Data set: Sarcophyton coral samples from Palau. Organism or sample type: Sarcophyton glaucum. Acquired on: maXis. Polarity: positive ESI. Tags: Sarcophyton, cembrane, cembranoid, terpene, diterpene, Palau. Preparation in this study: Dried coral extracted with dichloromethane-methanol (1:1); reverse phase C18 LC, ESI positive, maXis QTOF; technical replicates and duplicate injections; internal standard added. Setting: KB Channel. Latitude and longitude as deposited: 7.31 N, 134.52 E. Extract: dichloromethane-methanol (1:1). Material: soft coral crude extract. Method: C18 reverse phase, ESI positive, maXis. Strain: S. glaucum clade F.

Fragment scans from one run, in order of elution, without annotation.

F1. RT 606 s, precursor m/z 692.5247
<pre>
692.526	1.000
438.296	0.289
628.527	0.239
374.296	0.109
439.301	0.102
629.530	0.091
689.501	0.040
690.505	0.039
630.537	0.036
375.299	0.022
277.199	0.018
376.307	0.015
557.492	0.014
411.259	0.013
147.091	0.012
152.046	0.012
689.565	0.012
125.016	0.010
407.235	0.010
239.215	0.010
297.240	0.009
121.074	0.009
657.513	0.009
649.487	0.009
192.127	0.008
471.408	0.008
369.222	0.008
440.291	0.008
</pre>

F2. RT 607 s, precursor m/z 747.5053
<pre>
747.505	1.000
184.052	0.776
744.542	0.375
269.088	0.283
745.544	0.226
251.076	0.215
687.483	0.163
233.062	0.097
185.055	0.076
688.487	0.069
684.519	0.065
744.046	0.064
575.355	0.060
205.067	0.058
635.376	0.054
252.079	0.037
270.089	0.033
223.080	0.031
572.394	0.030
308.134	0.030
745.052	0.029
515.328	0.028
573.396	0.028
383.362	0.025
603.535	0.023
685.526	0.022
463.233	0.020
187.054	0.020
</pre>

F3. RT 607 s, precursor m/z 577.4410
<pre>
577.442	1.000
295.175	0.091
323.186	0.040
325.200	0.022
575.458	0.015
296.179	0.015
575.426	0.014
535.396	0.012
237.131	0.011
107.055	0.009
253.126	0.008
324.187	0.008
161.074	0.007
536.397	0.007
321.173	0.006
574.462	0.005
</pre>

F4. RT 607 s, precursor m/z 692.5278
<pre>
692.527	1.000
438.295	0.328
628.528	0.312
374.294	0.138
629.532	0.121
439.298	0.076
689.508	0.046
630.534	0.032
690.511	0.030
375.296	0.028
277.201	0.025
690.566	0.022
376.307	0.018
124.007	0.017
434.262	0.016
147.092	0.015
222.126	0.015
121.075	0.014
309.150	0.014
406.216	0.013
215.159	0.013
440.294	0.013
612.521	0.013
555.444	0.013
381.340	0.012
357.197	0.012
152.043	0.012
80.917	0.011
</pre>

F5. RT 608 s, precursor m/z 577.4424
<pre>
577.442	1.000
295.176	0.096
323.186	0.024
296.179	0.020
535.393	0.019
237.130	0.016
575.416	0.011
253.126	0.010
325.201	0.010
536.399	0.008
324.193	0.005
</pre>

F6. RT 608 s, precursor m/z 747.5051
<pre>
747.504	1.000
184.052	0.933
744.543	0.693
745.546	0.397
251.076	0.357
269.088	0.166
687.485	0.124
744.050	0.092
233.065	0.071
684.523	0.066
688.483	0.062
185.055	0.057
635.378	0.057
575.354	0.056
308.139	0.052
252.078	0.050
572.389	0.041
270.092	0.040
323.186	0.037
632.421	0.037
205.065	0.035
603.533	0.035
685.518	0.035
579.439	0.034
580.440	0.034
745.051	0.033
581.453	0.031
383.357	0.029
</pre>

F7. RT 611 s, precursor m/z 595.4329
<pre>
595.432	1.000
339.181	0.274
341.198	0.115
592.438	0.090
593.453	0.075
343.215	0.070
340.183	0.056
310.297	0.035
337.206	0.030
337.168	0.029
592.682	0.027
342.200	0.026
537.426	0.023
593.343	0.023
593.673	0.021
539.440	0.020
338.208	0.019
593.292	0.018
592.637	0.018
367.219	0.017
323.198	0.016
592.365	0.016
187.052	0.015
237.093	0.015
549.417	0.014
147.096	0.014
552.407	0.013
251.107	0.013
</pre>

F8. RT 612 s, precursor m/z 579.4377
<pre>
579.437	1.000
577.437	0.123
323.186	0.116
325.201	0.031
324.189	0.023
576.496	0.022
577.492	0.022
321.170	0.022
576.429	0.011
327.216	0.008
225.058	0.007
322.173	0.006
135.089	0.006
335.173	0.005
</pre>

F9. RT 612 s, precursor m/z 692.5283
<pre>
692.529	1.000
689.536	0.423
438.298	0.352
628.530	0.236
690.537	0.181
629.529	0.145
374.295	0.128
439.302	0.103
558.489	0.093
559.487	0.051
440.293	0.033
375.301	0.032
84.996	0.027
630.542	0.026
376.313	0.025
367.217	0.025
355.184	0.024
531.408	0.021
471.411	0.020
612.532	0.019
161.109	0.018
576.504	0.018
631.491	0.018
530.414	0.017
412.258	0.016
135.089	0.016
166.060	0.015
494.513	0.015
</pre>

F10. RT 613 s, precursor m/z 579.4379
<pre>
579.438	1.000
323.187	0.062
577.426	0.037
321.172	0.019
325.203	0.018
324.191	0.014
</pre>

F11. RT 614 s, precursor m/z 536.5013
<pre>
262.238	1.000
263.241	0.217
280.249	0.190
250.238	0.063
281.253	0.038
518.489	0.030
256.249	0.030
264.245	0.027
94.033	0.023
</pre>

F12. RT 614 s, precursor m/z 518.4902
<pre>
262.238	1.000
280.250	0.186
263.241	0.168
250.237	0.071
281.254	0.051
256.249	0.031
251.243	0.024
518.490	0.024
245.213	0.022
94.034	0.022
</pre>

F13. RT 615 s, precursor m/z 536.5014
<pre>
262.238	1.000
263.241	0.203
280.250	0.170
250.237	0.080
256.248	0.031
281.253	0.028
264.247	0.026
94.033	0.024
518.488	0.022
</pre>

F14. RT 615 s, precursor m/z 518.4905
<pre>
262.238	1.000
263.241	0.180
280.251	0.160
250.237	0.102
94.033	0.069
281.253	0.046
256.249	0.041
518.491	0.035
515.388	0.032
147.089	0.024
515.354	0.023
135.092	0.020
</pre>

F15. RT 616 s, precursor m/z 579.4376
<pre>
579.437	1.000
323.187	0.323
325.201	0.107
577.424	0.066
324.189	0.064
326.204	0.023
327.219	0.020
296.323	0.013
577.358	0.012
133.077	0.011
95.057	0.011
576.488	0.011
231.119	0.010
109.032	0.009
175.091	0.009
339.187	0.009
159.093	0.008
145.075	0.008
173.113	0.008
157.077	0.008
352.382	0.008
119.058	0.007
109.071	0.007
135.092	0.007
349.155	0.007
322.172	0.007
123.091	0.006
510.397	0.006
</pre>

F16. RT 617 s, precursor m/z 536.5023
<pre>
262.237	1.000
263.242	0.253
282.267	0.225
280.250	0.224
264.251	0.104
250.238	0.065
133.075	0.058
95.053	0.049
119.057	0.045
283.269	0.042
281.274	0.040
233.211	0.030
365.159	0.030
533.314	0.029
171.096	0.029
534.493	0.029
122.074	0.027
533.454	0.026
533.414	0.026
95.037	0.025
499.272	0.025
149.109	0.024
256.251	0.024
203.159	0.024
96.055	0.023
500.484	0.023
105.040	0.023
188.132	0.022
</pre>

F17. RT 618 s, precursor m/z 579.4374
<pre>
579.438	1.000
323.187	0.196
577.425	0.057
325.203	0.046
324.195	0.045
131.058	0.014
145.078	0.014
321.167	0.013
159.096	0.012
576.435	0.012
121.071	0.009
173.112	0.008
119.057	0.008
576.503	0.007
109.071	0.007
327.183	0.007
305.122	0.007
165.105	0.006
123.052	0.006
207.124	0.006
322.172	0.006
296.314	0.006
349.194	0.006
576.293	0.006
324.354	0.006
151.084	0.005
327.215	0.005
93.042	0.005
</pre>

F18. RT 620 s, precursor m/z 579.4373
<pre>
579.437	1.000
323.187	0.122
577.424	0.032
324.190	0.031
325.203	0.024
576.429	0.011
135.091	0.009
147.092	0.009
173.109	0.007
107.054	0.007
109.071	0.007
121.074	0.007
133.072	0.007
327.215	0.007
163.088	0.006
</pre>

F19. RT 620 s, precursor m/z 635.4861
<pre>
635.486	1.000
353.218	0.058
579.435	0.019
354.222	0.016
633.504	0.015
593.436	0.015
295.177	0.012
594.442	0.007
311.174	0.007
531.398	0.006
580.440	0.006
633.432	0.006
632.454	0.005
</pre>

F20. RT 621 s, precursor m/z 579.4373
<pre>
579.437	1.000
323.187	0.102
324.191	0.030
576.432	0.027
577.430	0.020
325.203	0.014
147.091	0.009
464.305	0.007
121.073	0.006
159.094	0.006
107.056	0.006
123.051	0.006
119.057	0.005
577.379	0.005
</pre>

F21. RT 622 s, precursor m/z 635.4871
<pre>
635.486	1.000
633.505	0.113
353.222	0.089
579.439	0.088
632.495	0.079
633.453	0.071
576.441	0.064
575.428	0.058
633.146	0.040
335.133	0.033
249.090	0.031
323.195	0.031
351.201	0.031
381.229	0.031
379.280	0.028
133.069	0.027
263.115	0.026
337.179	0.025
377.260	0.025
277.128	0.023
491.362	0.023
305.160	0.022
157.023	0.021
128.114	0.020
378.260	0.019
205.061	0.019
586.548	0.019
167.085	0.018
</pre>

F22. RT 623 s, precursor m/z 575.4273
<pre>
575.427	1.000
463.300	0.237
464.303	0.073
351.168	0.070
323.190	0.026
573.447	0.020
573.494	0.012
321.171	0.012
352.171	0.011
465.305	0.011
572.508	0.010
463.246	0.009
573.381	0.008
333.159	0.007
239.037	0.006
139.051	0.006
341.189	0.006
317.241	0.005
</pre>

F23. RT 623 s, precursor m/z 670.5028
<pre>
670.504	1.000
558.374	0.205
417.303	0.112
446.248	0.072
559.382	0.066
668.583	0.051
667.525	0.037
334.114	0.018
418.308	0.018
447.254	0.014
560.381	0.014
560.501	0.011
622.037	0.011
123.014	0.009
667.356	0.009
341.200	0.009
558.310	0.009
147.988	0.009
149.107	0.008
381.344	0.008
239.072	0.008
543.497	0.007
69.033	0.007
448.257	0.007
264.255	0.007
137.032	0.007
349.191	0.007
109.073	0.006
</pre>

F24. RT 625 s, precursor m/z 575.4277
<pre>
575.427	1.000
572.495	0.408
463.297	0.381
323.183	0.335
573.492	0.319
573.443	0.211
317.198	0.092
297.197	0.089
351.170	0.089
317.163	0.082
107.056	0.073
193.063	0.071
123.053	0.067
464.301	0.064
573.191	0.061
341.195	0.053
324.289	0.050
169.064	0.050
267.249	0.050
179.121	0.048
437.195	0.048
</pre>

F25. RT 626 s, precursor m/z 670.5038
<pre>
667.514	1.000
670.503	0.589
668.583	0.490
668.518	0.384
417.307	0.251
418.302	0.121
558.374	0.108
563.351	0.096
559.381	0.089
355.216	0.084
161.108	0.073
297.194	0.073
667.400	0.069
667.346	0.065
84.994	0.064
622.017	0.062
604.522	0.060
99.013	0.059
560.504	0.050
295.103	0.050
611.473	0.050
351.200	0.049
137.037	0.045
123.014	0.044
400.328	0.044
446.253	0.043
355.175	0.043
147.991	0.042
</pre>

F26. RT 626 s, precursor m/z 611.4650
<pre>
611.465	1.000
608.419	0.742
609.429	0.440
355.217	0.250
608.670	0.083
357.233	0.062
353.199	0.058
609.347	0.043
356.223	0.038
609.667	0.037
359.219	0.033
352.386	0.027
277.166	0.022
352.177	0.022
299.182	0.021
354.200	0.021
608.529	0.019
181.061	0.018
</pre>

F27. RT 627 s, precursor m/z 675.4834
<pre>
673.539	1.000
675.485	0.882
563.354	0.143
417.306	0.081
564.355	0.040
451.225	0.038
381.340	0.036
645.548	0.025
672.540	0.025
375.246	0.024
604.533	0.023
673.373	0.023
</pre>

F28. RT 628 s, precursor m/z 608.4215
<pre>
608.422	1.000
355.216	0.111
353.200	0.099
605.429	0.041
605.481	0.028
351.176	0.023
159.092	0.022
119.057	0.020
355.178	0.019
354.202	0.018
356.224	0.017
223.075	0.016
605.381	0.016
195.082	0.016
340.312	0.016
606.470	0.016
310.297	0.013
161.070	0.013
172.098	0.013
174.114	0.013
606.399	0.013
227.066	0.013
377.225	0.013
135.089	0.013
268.195	0.013
327.224	0.012
606.541	0.012
107.055	0.012
</pre>

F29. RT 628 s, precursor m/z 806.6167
<pre>
806.616	1.000
803.630	0.022
803.576	0.012
804.701	0.011
184.050	0.010
804.634	0.010
802.624	0.009
210.164	0.008
610.548	0.006
</pre>

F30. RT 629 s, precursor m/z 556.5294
<pre>
538.516	1.000
284.282	0.627
266.269	0.457
539.524	0.409
272.243	0.257
285.284	0.171
520.505	0.134
267.273	0.121
254.271	0.103
553.610	0.077
109.072	0.074
540.528	0.071
97.070	0.066
521.501	0.054
554.610	0.050
95.017	0.048
149.070	0.046
301.200	0.042
553.412	0.042
95.054	0.037
297.318	0.037
157.075	0.035
121.074	0.034
254.230	0.034
554.449	0.033
83.051	0.032
161.070	0.032
237.204	0.030
</pre>

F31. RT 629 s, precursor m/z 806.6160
<pre>
806.616	1.000
804.683	0.007
803.630	0.007
</pre>

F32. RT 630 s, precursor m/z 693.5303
<pre>
693.530	1.000
411.265	0.031
691.466	0.010
412.267	0.007
651.472	0.006
436.276	0.006
652.487	0.005
</pre>

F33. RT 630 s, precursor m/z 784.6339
<pre>
276.255	1.000
586.555	0.304
277.258	0.260
328.311	0.227
587.557	0.180
259.227	0.177
424.372	0.175
604.565	0.170
766.620	0.126
294.267	0.121
588.567	0.086
605.569	0.083
767.622	0.074
247.225	0.064
425.377	0.059
394.361	0.058
329.311	0.052
406.362	0.042
264.256	0.041
589.575	0.038
278.262	0.037
260.230	0.037
295.272	0.034
310.299	0.032
366.327	0.029
133.075	0.026
575.559	0.023
574.553	0.022
</pre>

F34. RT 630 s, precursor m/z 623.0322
<pre>
623.031	1.000
540.004	0.894
477.984	0.334
558.014	0.267
393.965	0.187
455.982	0.172
475.992	0.164
415.965	0.110
331.944	0.109
621.445	0.108
541.005	0.107
620.531	0.103
413.970	0.093
363.278	0.069
619.526	0.062
395.957	0.059
351.951	0.056
478.980	0.052
353.948	0.051
311.934	0.045
373.958	0.043
269.921	0.042
561.426	0.042
289.927	0.040
</pre>

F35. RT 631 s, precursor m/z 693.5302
<pre>
693.529	1.000
411.264	0.056
412.267	0.015
691.473	0.010
651.479	0.009
353.217	0.007
95.054	0.006
436.276	0.005
</pre>

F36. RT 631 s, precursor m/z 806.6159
<pre>
806.615	1.000
804.687	0.013
804.630	0.013
803.624	0.011
210.168	0.010
184.050	0.010
383.363	0.009
676.568	0.006
641.526	0.006
</pre>

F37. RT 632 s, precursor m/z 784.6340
<pre>
276.255	1.000
586.554	0.285
277.258	0.256
294.268	0.162
604.566	0.160
328.310	0.158
259.227	0.146
587.561	0.129
424.373	0.117
767.620	0.084
766.625	0.079
184.050	0.071
588.569	0.065
394.361	0.060
784.638	0.052
329.315	0.049
406.359	0.049
605.566	0.047
781.588	0.045
260.228	0.044
782.579	0.042
247.223	0.038
147.092	0.037
425.374	0.037
321.299	0.037
135.088	0.034
264.255	0.033
782.679	0.032
</pre>

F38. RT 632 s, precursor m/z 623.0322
<pre>
623.032	1.000
540.004	0.848
477.987	0.271
558.015	0.219
393.966	0.152
475.989	0.113
415.967	0.109
620.532	0.103
541.007	0.096
621.450	0.089
455.988	0.089
413.973	0.085
619.525	0.077
331.941	0.066
289.930	0.062
363.279	0.061
351.951	0.054
457.978	0.051
395.959	0.039
391.967	0.037
</pre>

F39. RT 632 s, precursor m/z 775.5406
<pre>
775.539	1.000
731.501	0.620
163.984	0.395
633.522	0.240
184.053	0.224
732.505	0.222
772.567	0.193
120.938	0.185
773.066	0.173
463.217	0.140
773.611	0.135
772.069	0.129
611.541	0.095
307.287	0.092
772.642	0.092
733.514	0.089
663.408	0.084
710.539	0.083
634.524	0.082
145.972	0.074
651.531	0.053
464.219	0.049
285.083	0.046
308.290	0.040
445.255	0.039
414.273	0.038
454.292	0.035
771.559	0.035
</pre>

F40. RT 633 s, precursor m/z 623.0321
<pre>
623.032	1.000
540.004	0.804
477.985	0.411
558.017	0.259
393.966	0.227
475.992	0.175
455.984	0.153
413.972	0.138
620.528	0.134
415.967	0.110
331.942	0.096
363.278	0.095
351.948	0.094
541.006	0.079
619.534	0.077
287.938	0.072
457.983	0.064
291.926	0.055
478.974	0.050
269.923	0.047
559.018	0.045
373.954	0.044
289.931	0.043
353.944	0.043
</pre>

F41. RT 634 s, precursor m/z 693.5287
<pre>
693.530	1.000
560.496	0.094
691.468	0.092
630.541	0.067
411.266	0.057
690.494	0.053
374.300	0.049
691.543	0.046
438.288	0.046
375.295	0.042
561.508	0.035
152.044	0.034
691.387	0.034
690.545	0.028
157.073	0.027
347.250	0.027
121.074	0.026
165.069	0.024
383.355	0.024
229.183	0.024
243.194	0.024
287.258	0.023
691.300	0.023
95.052	0.022
306.225	0.022
439.301	0.022
438.189	0.021
186.124	0.021
</pre>

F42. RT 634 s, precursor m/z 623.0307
<pre>
623.031	1.000
540.005	0.875
477.986	0.347
393.964	0.226
558.015	0.224
475.987	0.204
413.971	0.184
455.983	0.141
331.945	0.111
541.004	0.111
619.527	0.109
363.278	0.103
620.534	0.100
415.964	0.094
351.948	0.089
621.448	0.063
457.979	0.062
349.953	0.060
269.925	0.058
289.929	0.057
290.915	0.053
353.945	0.053
365.201	0.051
373.956	0.050
559.018	0.048
395.960	0.046
478.986	0.045
563.441	0.044
</pre>

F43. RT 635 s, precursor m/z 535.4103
<pre>
264.254	1.000
282.266	0.204
252.253	0.116
265.256	0.105
535.412	0.091
283.270	0.034
533.363	0.030
307.189	0.029
262.241	0.026
520.504	0.026
253.253	0.021
299.295	0.020
</pre>

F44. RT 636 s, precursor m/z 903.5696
<pre>
625.267	1.000
903.570	0.951
626.268	0.458
538.255	0.388
565.245	0.329
885.557	0.325
886.560	0.217
537.250	0.216
607.255	0.213
539.258	0.160
566.247	0.152
503.241	0.140
581.275	0.121
624.261	0.117
608.256	0.097
627.271	0.082
521.250	0.078
887.561	0.059
504.242	0.054
582.277	0.052
606.251	0.049
547.234	0.039
567.248	0.035
540.258	0.032
799.566	0.032
623.284	0.027
522.254	0.027
816.557	0.025
</pre>

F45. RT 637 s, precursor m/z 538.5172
<pre>
264.254	1.000
282.265	0.383
536.612	0.348
265.256	0.187
281.283	0.098
262.242	0.097
252.253	0.092
311.283	0.091
520.506	0.081
256.247	0.076
535.409	0.064
299.288	0.056
266.261	0.053
253.254	0.051
237.090	0.048
283.272	0.046
307.182	0.046
536.410	0.043
318.781	0.043
177.067	0.038
284.271	0.037
280.247	0.036
115.935	0.034
365.163	0.034
300.295	0.033
121.074	0.031
135.088	0.030
389.182	0.027
</pre>

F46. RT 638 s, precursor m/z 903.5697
<pre>
625.268	1.000
903.567	0.890
626.271	0.314
565.247	0.285
886.561	0.216
607.253	0.213
538.253	0.207
623.291	0.192
566.247	0.189
885.559	0.183
581.278	0.132
503.245	0.126
624.252	0.126
537.246	0.125
901.586	0.112
627.267	0.100
606.246	0.096
521.253	0.094
608.253	0.086
539.258	0.070
622.290	0.061
799.547	0.061
331.252	0.059
504.246	0.058
567.244	0.046
899.730	0.044
901.751	0.043
621.360	0.043
</pre>

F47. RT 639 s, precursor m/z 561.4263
<pre>
561.425	1.000
559.515	0.393
307.193	0.187
559.477	0.170
308.197	0.080
559.382	0.073
149.070	0.069
95.018	0.053
282.265	0.049
558.441	0.046
145.079	0.040
285.209	0.038
310.299	0.037
558.498	0.035
303.179	0.034
161.072	0.030
559.133	0.030
135.092	0.027
157.074	0.025
147.091	0.024
264.257	0.024
257.214	0.023
159.088	0.023
105.038	0.023
179.050	0.022
132.055	0.022
107.056	0.021
158.940	0.021
</pre>

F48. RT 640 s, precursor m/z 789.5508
<pre>
789.553	1.000
786.590	0.153
787.595	0.120
729.533	0.098
279.073	0.077
677.423	0.069
730.531	0.063
297.084	0.056
617.404	0.037
235.081	0.026
207.085	0.024
731.525	0.021
618.408	0.020
251.076	0.019
678.431	0.018
353.150	0.018
786.662	0.017
233.064	0.017
786.072	0.015
505.271	0.014
565.296	0.014
208.087	0.012
184.052	0.012
280.074	0.012
298.102	0.011
383.363	0.011
217.063	0.010
675.467	0.010
</pre>

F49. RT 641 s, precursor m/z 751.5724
<pre>
751.573	1.000
361.264	0.084
469.312	0.031
392.286	0.021
203.161	0.018
362.266	0.017
307.285	0.011
294.301	0.010
131.059	0.009
269.213	0.009
694.547	0.008
611.536	0.007
470.311	0.006
133.074	0.006
748.633	0.006
709.524	0.006
393.291	0.005
749.581	0.005
</pre>

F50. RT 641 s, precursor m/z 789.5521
<pre>
789.552	1.000
786.586	0.128
279.072	0.111
729.532	0.097
787.592	0.083
297.084	0.071
730.530	0.066
617.399	0.046
677.437	0.042
251.076	0.026
674.468	0.025
678.431	0.022
261.065	0.022
207.083	0.021
353.149	0.021
786.660	0.019
618.407	0.019
280.078	0.018
235.081	0.018
233.062	0.017
217.067	0.014
224.183	0.014
298.090	0.013
505.273	0.012
679.442	0.011
787.057	0.010
731.555	0.010
184.052	0.009
</pre>

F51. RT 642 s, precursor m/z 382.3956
<pre>
382.395	1.000
339.185	0.106
340.382	0.046
195.080	0.042
323.184	0.040
74.026	0.038
315.180	0.034
159.092	0.032
209.058	0.032
357.188	0.032
123.010	0.032
291.136	0.031
131.061	0.028
325.016	0.028
380.205	0.027
</pre>
